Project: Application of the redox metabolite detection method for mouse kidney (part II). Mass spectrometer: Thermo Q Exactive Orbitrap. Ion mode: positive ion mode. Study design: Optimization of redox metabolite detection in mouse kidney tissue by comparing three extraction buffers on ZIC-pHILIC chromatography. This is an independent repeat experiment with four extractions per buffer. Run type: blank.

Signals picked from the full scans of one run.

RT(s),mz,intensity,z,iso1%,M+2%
143,212.081,6.2e5,-,-,-
144,191.111,2.5e6,-,-,-
144,187.126,8.2e5,-,-,-
144,142.086,6.8e5,-,-,-
144,300.144,6.4e5,-,-,-
146,214.099,1.4e6,-,-,-
146,130.086,6.9e5,-,-,-
146,239.129,6.9e5,-,-,-
146,333.202,6.5e5,-,-,-
147,135.102,2.4e6,1,12,-
147,212.084,1.4e6,-,-,-
147,212.106,1.2e6,-,-,-
147,237.123,9.5e5,-,-,-
147,155.118,8.1e5,-,-,-
147,263.147,7.6e5,-,-,-
147,478.275,6.4e5,-,-,-
148,313.176,8.5e6,1,16,2
148,195.088,2.9e6,1,8,-
148,382.201,2.2e6,-,-,-
148,105.074,1.5e6,-,-,-
148,261.159,1.4e6,1,24,-
148,225.123,1.2e6,-,-,-
148,235.080,6.0e5,-,-,-
150,130.159,1.8e6,-,-,-
150,212.107,1.3e6,-,-,-
150,147.080,8.6e5,-,-,-
150,246.133,6.7e5,-,-,-
150,433.332,6.7e5,-,-,-
151,170.096,9.1e5,-,-,-
151,250.051,7.9e5,-,-,-
151,402.199,6.5e5,-,-,-
151,392.192,6.0e5,-,-,-
153,212.095,2.1e8,1,7,4
153,239.139,1.1e8,1,13,1
153,171.113,7.7e7,1,9,-
153,194.085,3.8e7,-,-,-
153,190.107,2.8e7,-,-,-
153,342.202,2.0e7,1,18,3
153,194.118,8.1e6,1,16,-
153,409.245,4.5e6,1,23,-
